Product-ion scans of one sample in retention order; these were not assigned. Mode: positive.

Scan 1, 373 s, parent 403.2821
# MZ	height
115.9635	10
117.9605	5
118.9686	3
119.9567	5
121.1004	3
126.9632	6
133.1017	3
133.9317	5
135.1151	6
267.1654	6
297.2102	4
400.3200	4
401.2640	21
403.2824	100

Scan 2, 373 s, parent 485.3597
# MZ	height
143.0915	1
162.9544	2
167.0337	2
186.0652	2
195.0628	2
321.2776	15
322.2815	2
337.2686	2
422.2936	2
482.3733	2
483.3490	8
485.3595	100

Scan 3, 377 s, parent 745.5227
# MZ	height
375.2511	100
376.2545	24
377.2569	3
393.2620	93
394.2654	22
395.2691	4

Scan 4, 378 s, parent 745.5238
# MZ	height
133.0850	8
166.0912	5
177.1121	4
373.2806	3
375.2501	91
376.2548	25
377.2593	4
393.2623	100
394.2647	27
403.2804	6
742.9250	4
743.1927	8
743.4249	3

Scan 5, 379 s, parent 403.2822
# MZ	height
95.0868	11
98.9605	10
115.9640	15
116.9748	7
117.9594	21
119.0870	6
119.9546	11
247.9281	7
269.9382	5
311.2959	8
311.9492	6
312.2958	11
401.2677	35
403.2816	100

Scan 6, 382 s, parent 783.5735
# MZ	height
401.2660	100
402.2695	67
403.2729	13
405.2968	6

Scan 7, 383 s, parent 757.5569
# MZ	height
379.2808	19
380.2843	5
401.2653	100
402.2686	27
403.2723	4

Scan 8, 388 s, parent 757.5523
# MZ	height
377.2639	54
378.2678	12
401.2640	100
402.2672	26
403.2699	4
405.2955	24
406.2986	5

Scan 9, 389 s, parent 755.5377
# MZ	height
377.2637	83
378.2665	15
401.2632	100
402.2670	25
403.2721	3
405.2943	44
406.2983	8

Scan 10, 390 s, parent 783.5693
# MZ	height
401.2633	100
402.2671	34
403.2689	5
405.2943	81
406.2988	16
780.5081	4

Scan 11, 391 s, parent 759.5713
# MZ	height
133.0863	4
375.2504	10
377.2651	77
378.2686	20
379.2772	8
401.2635	23
402.2681	17
403.2753	4
405.2960	100
406.2987	30
407.3039	4
757.4678	10

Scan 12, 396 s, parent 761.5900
# MZ	height
377.2670	49
378.2703	13
379.2817	33
380.2844	7
403.2817	15
404.2845	5
405.2982	100
406.3014	27
407.3055	4

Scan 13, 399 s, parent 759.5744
# MZ	height
303.2681	4
379.2823	26
380.2862	8
403.2820	100
404.2846	27
405.2887	4

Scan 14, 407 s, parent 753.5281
# MZ	height
377.2667	100
378.2697	22
399.2513	41
400.2538	11
403.2820	38
404.2852	6

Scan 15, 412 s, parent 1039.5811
# MZ	height
401.2638	5
403.2825	100
404.2866	19
405.2956	4
659.2878	54
660.2894	25
661.2993	4

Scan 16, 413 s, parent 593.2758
# MZ	height
87.0437	7
89.0614	4
124.0801	3
133.0835	8
142.9377	6
144.0779	8
166.0910	4
177.1127	5
188.1027	9
210.1165	3
295.1982	4
313.2118	7
331.1711	4
331.2194	7
334.2411	6
343.1696	4
348.2567	5
461.2430	4
473.2308	3
475.2374	18
533.2612	18
534.2545	9
535.2694	4
590.3319	5
590.4708	3
590.5280	4
591.0222	3
591.1624	4
591.2653	3
591.3335	4
591.3976	4
591.4695	6
593.2747	100

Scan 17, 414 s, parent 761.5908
# MZ	height
377.2675	4
378.2710	3
381.2974	16
382.3023	4
403.2822	100
404.2855	34
405.2901	4

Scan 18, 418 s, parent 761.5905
# MZ	height
381.2992	14
382.3027	4
401.2995	11
402.3037	5
403.2826	100
404.2852	26
405.2904	5
407.3135	3
485.3604	20
486.3651	6

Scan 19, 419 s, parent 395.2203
# MZ	height
116.9729	56
126.9710	30
131.0003	39
132.9952	25
140.9952	25
142.9999	25
145.0157	35
152.9958	32
153.0193	26
156.9796	35
157.0146	31
158.9942	75
160.9899	30
167.0126	17
167.0365	19
170.9943	89
172.9913	37
173.0099	73
174.9905	100
176.9854	34
181.0275	17
181.0531	27
184.9861	63
185.0117	56
187.0045	19
187.0258	27
189.0054	96
191.0021	38
195.0685	22
199.0009	43
199.0271	34
203.0235	27
213.0437	25
311.1623	23
313.1684	52
331.1789	32

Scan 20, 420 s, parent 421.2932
# MZ	height
165.0915	7
166.0923	4
184.8881	7
307.0876	4
313.2040	6
321.1458	8
361.2743	14
379.2811	4
421.2916	100

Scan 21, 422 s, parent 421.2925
# MZ	height
109.1027	5
161.1331	6
165.0925	11
184.8873	5
256.2187	5
321.1413	7
361.2698	12
421.2928	100

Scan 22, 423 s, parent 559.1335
# MZ	height
73.0274	4
133.0820	4
177.1114	9
279.2666	26
297.2764	6
358.0640	4
413.2172	4
559.1301	100

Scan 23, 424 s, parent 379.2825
# MZ	height
113.0610	7
125.0217	7
142.9983	4
155.0359	4
156.9799	4
170.9954	11
184.9816	4
185.0183	5
189.0056	7
191.0316	3
198.9996	4
199.0238	3
201.0186	4
203.0208	5
213.0210	3
213.0408	3
225.0456	3
279.2650	4
335.1651	4
377.2340	4
379.2814	100

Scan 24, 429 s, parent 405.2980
# MZ	height
119.0862	4
283.2671	3
321.2115	5
339.2215	14
340.2289	4
345.2698	3
357.2355	3
360.3257	6
403.2852	11
405.2962	100

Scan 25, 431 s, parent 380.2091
# MZ	height
131.0004	23
142.9983	17
153.0199	20
155.0146	14
155.0343	11
156.9787	18
157.0136	17
167.0114	19
167.0371	33
169.0033	15
170.9955	78
172.9888	21
173.0116	13
174.9901	47
176.9862	13
181.0511	27
184.9869	42
185.0105	100
186.9829	14
187.0063	27
189.0058	68
191.0020	23
195.0685	16
198.9996	30
199.0277	58
200.9954	14
201.0176	13
203.0204	25
213.0190	14
213.0363	16
225.0415	16
227.0576	16
305.2815	11
323.2947	17
335.1582	14
337.1625	14

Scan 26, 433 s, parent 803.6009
# MZ	height
125.0218	5
361.2708	9
405.2978	76
406.3018	19
421.2928	100
422.2965	30
423.3209	7

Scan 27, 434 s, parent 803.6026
# MZ	height
117.0910	5
125.0205	22
133.0887	7
165.0832	4
177.1113	6
184.0709	6
201.1125	5
209.0795	6
361.2734	46
362.2760	12
401.2760	10
402.2640	8
403.2818	28
405.2993	100
406.2995	24
419.2803	7
421.2922	77
422.2972	23
447.3046	5
669.7681	5
701.5771	4
704.7985	7
757.4216	4
765.1918	6
765.4281	6
766.8445	7
772.4522	6
801.5027	6
801.6433	5
801.7235	5
801.8519	9
802.0441	9

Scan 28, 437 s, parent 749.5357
# MZ	height
89.0612	7
126.0222	7
133.0872	8
164.9248	20
175.1487	7
177.1115	12
188.1002	6
284.8129	9
464.2841	23
465.2845	9
466.3041	11
664.7001	7
678.3704	7
687.3809	7
704.9965	6
713.4095	6
713.8174	6
740.4114	5
749.5378	100

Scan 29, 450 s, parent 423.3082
# MZ	height
95.0856	9
161.1345	6
184.8905	6
321.1469	5
363.2897	10
423.3079	100

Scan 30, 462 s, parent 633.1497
# MZ	height
121.0996	1
123.0431	1
155.0087	1
166.0920	1
177.0899	1
210.1142	1
223.0608	2
224.0606	1
225.0567	2
226.0454	1
266.9966	1
276.1582	1
281.0522	2
285.0076	1
286.0148	1
287.0116	1
299.0630	2
300.0640	1
301.0563	2
333.1176	8
334.1224	2
345.1180	4
355.0698	3
356.0691	3
357.0666	6
358.0643	2
361.0270	2
371.1048	1
373.1019	2
595.3250	1
629.7297	1
633.1510	100

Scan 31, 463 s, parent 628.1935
# MZ	height
89.0623	10
133.0835	10
164.9196	17
177.1137	22
223.0640	53
225.0419	46
226.0434	10
254.1408	9
267.0006	25
281.0524	35
282.0545	8
283.0474	9
285.0103	46
286.0108	12
287.0063	22
297.0840	18
299.0621	68
300.0617	16
333.1197	20
341.0175	15
355.0694	100
356.0695	60
357.0660	21
359.0273	37
360.0286	16
371.0989	40
372.1020	14
429.0931	20
445.1125	8
599.1322	8
625.0339	40
625.3445	24
625.5417	33
625.7493	37
625.9442	18
628.1868	20

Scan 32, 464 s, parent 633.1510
# MZ	height
133.0864	5
144.0798	4
146.0924	2
166.0896	5
177.1170	3
188.1010	5
207.7834	3
223.0635	6
224.0636	3
225.0598	3
232.1306	2
251.1260	3
285.0081	5
333.1204	13
343.0241	3
345.1192	6
355.0711	3
356.0718	4
357.0684	11
590.9869	3
613.1777	2
616.7360	3
620.6823	3
620.8507	3
633.1514	100

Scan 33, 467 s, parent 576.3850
# MZ	height
89.0607	3
133.0845	3
140.0692	1
145.1042	1
177.1126	4
334.2388	5
352.2493	3
537.3010	2
576.3854	100

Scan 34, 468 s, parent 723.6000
# MZ	height
133.0860	3
464.2769	7
495.2693	5
551.3284	8
607.3918	5
685.4340	100
686.4391	41
687.4417	7
723.6031	10

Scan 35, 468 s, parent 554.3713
# MZ	height
133.0852	3
142.9376	9
149.1317	2
165.0913	1
166.0903	1
551.3849	2
551.6314	32
552.6337	8
554.3713	100

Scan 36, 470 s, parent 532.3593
# MZ	height
142.9387	3
282.2794	2
468.3531	1
529.2933	2
529.3296	2
529.5501	2
530.5444	2
532.3591	100

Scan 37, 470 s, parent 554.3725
# MZ	height
80.9487	6
133.0997	7
142.9369	21
184.8886	5
188.1045	6
550.6266	11
551.6316	100
552.6379	24
554.3674	55

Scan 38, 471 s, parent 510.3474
# MZ	height
89.0595	2
142.9397	7
283.2637	3
371.1578	3
510.3453	100

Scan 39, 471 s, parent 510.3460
# MZ	height
89.0648	2
142.9391	10
451.3680	2
510.3458	100

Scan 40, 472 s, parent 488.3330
# MZ	height
247.0655	4
313.2701	6
488.3319	100
